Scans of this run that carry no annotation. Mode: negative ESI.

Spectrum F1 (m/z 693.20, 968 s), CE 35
• 351.31  29
• 369.19  56
• 386.83  17
• 423.19  24
• 499.29  17
• 503.28  25
• 513.73  15
• 514.54  79
• 530.64  100
• 531.45  39
• 630.21  48
• 631.33  60
• 633.49  38
• 646.97  28

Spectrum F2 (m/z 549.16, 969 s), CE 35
• 503.25  100

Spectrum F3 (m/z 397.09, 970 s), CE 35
• 225.55  1
• 226.20  1
• 251.28  1
• 277.13  2
• 317.22  3
• 323.05  100
• 337.20  3
• 339.96  1
• 351.14  36
• 353.34  2
• 368.80  3
• 379.24  3

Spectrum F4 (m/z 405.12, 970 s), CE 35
• 158.92  11
• 173.20  17
• 177.22  83
• 178.05  31
• 189.06  56
• 191.32  18
• 193.04  13
• 207.32  26
• 233.22  19
• 253.11  42
• 276.89  36
• 283.33  33
• 286.50  14
• 295.34  19
• 299.26  24
• 312.99  36
• 315.16  48
• 332.04  100
• 333.10  20
• 335.28  22
• 361.28  52
• 375.18  79
• 376.34  25
• 377.15  22
• 385.62  36
• 387.13  83
• 405.32  54

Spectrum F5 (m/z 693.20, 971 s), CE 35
• 264.87  100
• 351.52  54
• 352.23  60
• 503.16  89
• 512.34  37
• 532.50  35
• 566.09  50
• 596.31  22

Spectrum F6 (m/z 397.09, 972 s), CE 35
• 126.77  2
• 129.28  1
• 217.11  2
• 221.06  2
• 246.93  1
• 251.31  2
• 280.20  1
• 293.22  2
• 307.31  1
• 323.15  100
• 325.13  5
• 351.07  28
• 355.44  1
• 369.01  9
• 378.25  1
• 397.17  3

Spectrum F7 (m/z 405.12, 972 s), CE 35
• 153.01  25
• 161.43  14
• 167.08  34
• 172.07  27
• 191.23  31
• 202.27  24
• 229.02  14
• 243.52  14
• 249.10  21
• 271.25  13
• 283.30  66
• 286.94  35
• 305.12  41
• 315.07  31
• 317.07  47
• 319.11  25
• 323.18  13
• 333.01  12
• 345.09  90
• 350.05  15
• 359.11  65
• 360.96  33
• 363.32  29
• 375.00  17
• 377.18  100
• 385.24  62
• 386.29  26
• 387.28  78

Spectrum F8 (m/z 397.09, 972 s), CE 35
• 162.89  18
• 171.06  16
• 192.74  19
• 215.12  9
• 237.30  11
• 273.04  29
• 279.00  22
• 280.88  18
• 286.07  28
• 291.31  10
• 293.26  19
• 305.28  44
• 309.10  100
• 313.13  36
• 317.06  6
• 323.12  63
• 325.14  22
• 339.21  25
• 343.55  24
• 353.13  23
• 355.20  7
• 356.20  23
• 357.36  19
• 367.51  13
• 369.27  11
• 371.44  48
• 381.33  72

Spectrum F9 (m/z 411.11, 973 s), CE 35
• 231.09  1
• 305.09  6
• 323.24  8
• 365.13  100
• 393.17  2

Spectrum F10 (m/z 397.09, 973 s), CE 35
• 160.81  2
• 179.08  2
• 207.01  2
• 209.15  1
• 233.98  1
• 235.03  3
• 259.16  2
• 271.99  1
• 277.32  1
• 323.09  100
• 351.06  44
• 369.32  3
• 377.28  1
• 379.09  3

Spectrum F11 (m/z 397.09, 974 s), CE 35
• 142.91  13
• 155.35  20
• 177.05  14
• 197.07  17
• 219.28  8
• 229.10  13
• 237.15  15
• 265.08  15
• 289.04  8
• 290.89  14
• 299.29  12
• 307.23  14
• 309.44  38
• 311.04  10
• 320.98  21
• 322.98  92
• 325.22  50
• 327.11  18
• 341.19  18
• 343.23  13
• 353.13  33
• 355.46  67
• 357.49  15
• 369.16  15
• 371.44  100
• 381.24  74

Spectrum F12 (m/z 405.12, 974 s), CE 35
• 134.80  7
• 177.13  40
• 193.19  9
• 207.38  29
• 217.24  60
• 225.09  19
• 249.01  13
• 256.90  14
• 268.25  33
• 273.12  36
• 279.27  19
• 284.97  12
• 291.03  17
• 295.24  40
• 296.06  16
• 304.15  27
• 307.34  16
• 308.34  16
• 344.02  15
• 345.29  9
• 359.39  54
• 361.31  100
• 377.07  52
• 387.10  61

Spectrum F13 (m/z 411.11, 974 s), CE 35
• 231.01  3
• 275.09  2
• 301.30  1
• 305.18  4
• 321.28  1
• 323.13  8
• 351.01  1
• 365.16  100
• 383.14  1
• 388.81  2
• 393.20  3

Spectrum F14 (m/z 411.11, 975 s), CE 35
• 124.79  8
• 145.07  16
• 154.93  9
• 158.85  12
• 161.04  18
• 165.05  13
• 174.85  12
• 221.21  14
• 233.07  29
• 251.14  48
• 253.06  23
• 287.16  15
• 289.05  25
• 291.59  6
• 303.06  10
• 307.09  16
• 322.03  9
• 323.20  100
• 325.92  10
• 329.40  8
• 336.30  13
• 366.07  92
• 367.24  87
• 368.03  8
• 369.24  31
• 371.22  21
• 385.14  15
• 395.15  31

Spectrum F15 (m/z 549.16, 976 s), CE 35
• 503.33  14
• 504.28  100

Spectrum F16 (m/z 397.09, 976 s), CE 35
• 137.20  21
• 143.19  18
• 149.33  52
• 160.10  19
• 160.99  11
• 201.16  10
• 203.33  46
• 211.16  35
• 234.98  55
• 279.14  34
• 283.09  11
• 291.36  11
• 309.22  47
• 311.40  48
• 322.97  50
• 325.20  39
• 336.51  23
• 352.93  59
• 355.13  100
• 357.31  16
• 381.08  31
• 381.70  27
• 382.35  22
• 384.14  16

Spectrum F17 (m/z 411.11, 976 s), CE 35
• 206.28  1
• 215.19  1
• 231.18  2
• 248.75  2
• 267.06  1
• 272.16  1
• 305.03  5
• 321.45  1
• 323.12  8
• 325.26  2
• 347.36  1
• 351.09  1
• 365.13  100
• 367.28  1
• 381.29  2
• 393.27  2

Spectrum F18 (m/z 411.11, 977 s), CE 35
• 126.97  7
• 136.89  9
• 142.94  21
• 154.84  12
• 190.83  13
• 205.12  12
• 233.14  36
• 251.08  23
• 253.18  12
• 273.36  11
• 276.34  11
• 287.19  14
• 289.28  19
• 291.57  20
• 292.99  16
• 311.18  24
• 323.19  100
• 327.35  8
• 343.43  11
• 347.02  7
• 353.19  39
• 365.98  15
• 367.23  94
• 369.11  16
• 370.24  13
• 381.22  8
• 383.31  20
• 395.17  31

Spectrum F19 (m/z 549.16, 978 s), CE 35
• 503.40  20
• 504.29  100

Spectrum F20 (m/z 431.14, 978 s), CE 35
• 143.07  2
• 161.02  26
• 178.98  25
• 221.05  5
• 250.47  5
• 251.18  6
• 262.40  4
• 263.03  10
• 269.12  2
• 281.09  7
• 311.08  2
• 322.97  7
• 341.07  100
• 341.94  1
• 371.18  2
• 384.23  5
• 385.19  7
• 387.16  1
• 413.49  1

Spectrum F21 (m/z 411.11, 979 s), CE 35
• 123.06  12
• 131.00  9
• 144.75  10
• 158.92  8
• 178.82  10
• 189.13  9
• 202.22  8
• 221.31  9
• 233.08  11
• 242.31  11
• 249.20  8
• 251.09  53
• 273.26  8
• 283.09  9
• 289.21  55
• 293.27  16
• 305.23  17
• 307.12  12
• 312.21  8
• 323.19  96
• 353.30  15
• 366.20  50
• 367.19  100
• 369.25  12
• 371.40  16
• 383.15  14
• 385.12  21
• 395.21  43

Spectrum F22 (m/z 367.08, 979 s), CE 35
• 141.07  2
• 151.05  2
• 161.12  2
• 187.23  2
• 190.89  3
• 203.09  8
• 204.13  10
• 205.14  6
• 221.08  2
• 229.08  2
• 241.14  4
• 247.29  4
• 259.11  2
• 261.14  3
• 271.22  2
• 275.83  2
• 277.23  5
• 279.09  2
• 297.02  1
• 302.97  5
• 307.32  6
• 319.34  4
• 321.16  100
• 322.30  2
• 323.26  7
• 325.20  6
• 339.28  9
• 349.02  2

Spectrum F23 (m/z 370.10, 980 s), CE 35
• 160.97  1
• 323.14  90
• 324.15  100

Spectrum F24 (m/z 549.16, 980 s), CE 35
• 503.22  5
• 504.22  100

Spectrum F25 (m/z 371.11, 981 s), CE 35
• 323.21  14
• 324.31  12
• 325.15  100

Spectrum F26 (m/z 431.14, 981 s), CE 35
• 142.94  1
• 161.03  39
• 176.96  1
• 179.01  42
• 220.93  4
• 250.53  4
• 251.13  15
• 262.92  16
• 269.26  1
• 280.89  8
• 305.17  1
• 322.91  13
• 335.03  1
• 340.58  18
• 341.19  100
• 343.36  2
• 384.20  2
• 385.27  12
• 395.12  1
• 413.60  1

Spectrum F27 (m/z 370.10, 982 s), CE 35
• 160.85  1
• 323.11  48
• 324.13  100

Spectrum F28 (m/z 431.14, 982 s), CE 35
• 131.18  2
• 142.94  2
• 161.03  33
• 179.00  26
• 221.06  3
• 233.05  2
• 249.29  1
• 250.37  3
• 251.05  8
• 262.76  14
• 263.36  2
• 269.16  2
• 280.95  4
• 305.37  2
• 322.45  1
• 323.07  9
• 341.05  100
• 353.21  1
• 367.00  2
• 383.39  3
• 384.20  6
• 385.23  6
• 387.07  1
• 413.12  1

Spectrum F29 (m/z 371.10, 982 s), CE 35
• 323.14  15
• 324.32  11
• 325.13  100

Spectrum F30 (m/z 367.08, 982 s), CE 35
• 113.24  2
• 117.05  2
• 124.94  3
• 139.11  5
• 146.94  2
• 151.18  2
• 163.02  4
• 171.29  3
• 179.00  7
• 202.96  6
• 204.12  16
• 204.95  5
• 237.07  3
• 239.03  2
• 244.79  1
• 250.99  1
• 261.00  5
• 267.10  2
• 277.09  13
• 295.28  1
• 302.90  4
• 307.32  3
• 321.11  100
• 323.25  12
• 337.24  2
• 338.27  1
• 339.29  8
• 349.11  8

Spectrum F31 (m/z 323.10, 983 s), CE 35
• 100.98  25
• 101.98  9
• 112.91  50
• 113.98  25
• 118.98  6
• 119.92  5
• 125.01  12
• 130.83  13
• 142.84  31
• 144.00  15
• 155.28  5
• 156.08  5
• 160.92  100
• 161.98  72
• 178.96  17
• 203.12  25
• 204.16  8
• 220.97  32
• 222.00  26
• 232.95  38
• 234.06  70
• 246.14  5
• 263.12  7
• 264.05  7
• 276.11  12
• 294.21  7
• 305.16  64
• 306.21  54

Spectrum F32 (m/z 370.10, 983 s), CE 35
• 323.10  49
• 324.19  100

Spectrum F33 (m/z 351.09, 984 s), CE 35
• 143.00  2
• 160.75  1
• 179.02  2
• 244.92  1
• 287.11  2
• 305.13  100
• 323.21  8

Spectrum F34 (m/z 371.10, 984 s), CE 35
• 323.15  15
• 324.17  11
• 325.15  100

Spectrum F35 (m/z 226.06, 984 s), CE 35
• 70.76  2
• 153.89  3
• 164.10  6
• 179.26  16
• 180.00  100
• 182.22  1
• 195.90  1
• 198.23  2
• 208.22  1

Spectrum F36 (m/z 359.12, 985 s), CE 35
• 141.01  17
• 148.99  15
• 161.12  13
• 178.93  47
• 196.02  13
• 197.02  31
• 223.06  12
• 238.14  21
• 239.15  47
• 241.26  16
• 257.08  13
• 262.06  15
• 262.87  25
• 264.09  17
• 269.10  23
• 287.13  16
• 292.17  19
• 293.10  23
• 299.24  29
• 303.18  16
• 311.29  15
• 315.22  42
• 322.13  12
• 323.30  100
• 329.35  12
• 330.67  21
• 340.48  42
• 341.34  34

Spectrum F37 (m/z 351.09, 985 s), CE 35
• 143.07  2
• 179.01  3
• 245.13  1
• 286.96  1
• 305.16  100
• 307.17  1
• 323.23  9

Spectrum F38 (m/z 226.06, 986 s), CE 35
• 137.92  2
• 153.83  1
• 163.91  2
• 178.94  22
• 180.03  100
• 181.23  2
• 181.95  3
• 211.06  1
• 226.14  1

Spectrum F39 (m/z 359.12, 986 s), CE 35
• 112.97  7
• 114.03  6
• 140.90  10
• 179.08  35
• 197.16  21
• 207.13  8
• 222.92  8
• 225.01  10
• 233.17  7
• 247.22  10
• 259.21  7
• 261.97  14
• 263.04  7
• 269.08  20
• 275.01  6
• 283.16  7
• 287.34  18
• 292.34  9
• 293.10  13
• 298.20  9
• 299.13  8
• 312.37  6
• 313.17  13
• 322.16  31
• 323.14  100
• 329.12  19
• 331.08  18
• 341.19  52

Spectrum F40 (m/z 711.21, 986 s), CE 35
• 207.08  1
• 366.41  2
• 367.82  2
• 387.16  2
• 519.41  1
• 585.24  1
• 616.78  4
• 644.66  3
• 650.89  2
• 665.29  100
• 683.57  2

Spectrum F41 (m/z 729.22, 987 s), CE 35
• 307.29  29
• 336.35  20
• 385.26  100
• 461.27  16
• 548.23  33
• 549.03  31
• 567.27  17
• 598.78  20
• 635.96  66
• 639.16  52
• 656.39  34
• 665.88  87
• 698.25  42
• 699.32  35
• 701.30  39
• 708.58  23
• 711.36  10

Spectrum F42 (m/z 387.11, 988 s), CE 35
• 280.96  1
• 322.92  2
• 341.09  100
• 343.14  2
• 357.18  2

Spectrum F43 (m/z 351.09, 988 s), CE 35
• 142.97  2
• 160.97  1
• 171.07  1
• 179.00  3
• 245.00  2
• 287.09  1
• 305.05  100
• 323.22  9

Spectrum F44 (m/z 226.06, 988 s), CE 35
• 88.86  1
• 106.08  2
• 125.07  2
• 130.03  2
• 153.84  1
• 162.05  2
• 166.06  1
• 179.03  20
• 180.03  100
• 198.84  1

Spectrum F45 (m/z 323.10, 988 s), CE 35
• 101.02  30
• 102.01  11
• 112.98  29
• 114.00  15
• 119.01  6
• 124.98  9
• 131.99  4
• 142.88  29
• 144.02  18
• 160.94  100
• 162.02  55
• 167.14  5
• 168.11  4
• 179.00  16
• 179.98  10
• 198.22  4
• 203.01  9
• 204.12  17
• 214.94  6
• 221.05  14
• 222.09  21
• 232.99  43
• 234.03  81
• 275.27  6
• 276.08  7
• 294.13  7
• 305.17  42
• 306.19  52

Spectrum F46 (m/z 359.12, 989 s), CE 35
• 123.06  7
• 141.06  11
• 141.89  12
• 142.90  11
• 165.08  13
• 178.94  33
• 183.08  12
• 197.16  18
• 215.22  8
• 222.96  14
• 239.10  7
• 255.08  7
• 259.12  14
• 262.10  8
• 269.70  14
• 271.13  7
• 281.23  8
• 285.24  10
• 286.96  15
• 289.32  9
• 298.96  7
• 313.14  13
• 315.07  17
• 323.22  100
• 329.28  20
• 331.19  18
• 339.96  13
• 341.15  31

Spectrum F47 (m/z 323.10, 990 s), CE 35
• 100.99  24
• 112.88  32
• 118.92  7
• 124.98  6
• 129.10  3
• 130.98  4
• 142.98  27
• 155.02  4
• 158.90  4
• 160.95  100
• 167.00  5
• 178.98  13
• 181.06  2
• 184.98  5
• 190.99  2
• 197.06  5
• 203.13  14
• 214.91  3
• 221.00  21
• 233.04  89
• 235.04  2
• 251.08  2
• 263.17  3
• 275.15  5
• 277.12  4
• 292.46  2
• 293.15  3
• 305.19  32

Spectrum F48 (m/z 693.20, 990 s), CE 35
• 291.17  19
• 309.21  32
• 323.05  16
• 351.39  38
• 461.34  23
• 503.02  60
• 514.97  42
• 530.06  14
• 531.43  32
• 557.37  63
• 585.12  31
• 617.65  13
• 647.02  27
• 671.19  70
• 674.33  100

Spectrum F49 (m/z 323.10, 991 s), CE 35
• 100.89  30
• 101.97  15
• 112.87  43
• 113.92  25
• 118.99  7
• 124.89  7
• 126.01  7
• 130.93  5
• 131.93  6
• 142.95  28
• 143.98  24
• 156.01  5
• 160.90  99
• 161.92  60
• 167.94  6
• 178.93  26
• 179.98  10
• 203.06  12
• 204.05  11
• 220.96  22
• 222.05  27
• 233.08  33
• 234.10  100
• 246.15  7
• 276.14  9
• 278.33  6
• 305.09  18
• 306.14  72

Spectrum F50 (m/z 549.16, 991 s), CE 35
• 503.31  100

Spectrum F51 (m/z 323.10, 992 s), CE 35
• 96.88  2
• 100.85  19
• 112.88  33
• 119.00  5
• 124.94  7
• 128.99  2
• 130.98  7
• 142.98  26
• 148.90  2
• 155.05  3
• 159.06  2
• 160.88  100
• 167.01  3
• 178.97  16
• 197.02  3
• 203.08  12
• 215.09  6
• 221.06  27
• 233.07  85
• 235.12  5
• 244.92  3
• 250.78  5
• 257.13  2
• 262.95  4
• 275.06  9
• 277.21  4
• 293.10  6
• 305.10  30

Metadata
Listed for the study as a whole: food metagenome, blank sample
Mass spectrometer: LTQ-FT (Thermo Fisher Scientific)
This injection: food: Honey; organism: food metagenome
Study: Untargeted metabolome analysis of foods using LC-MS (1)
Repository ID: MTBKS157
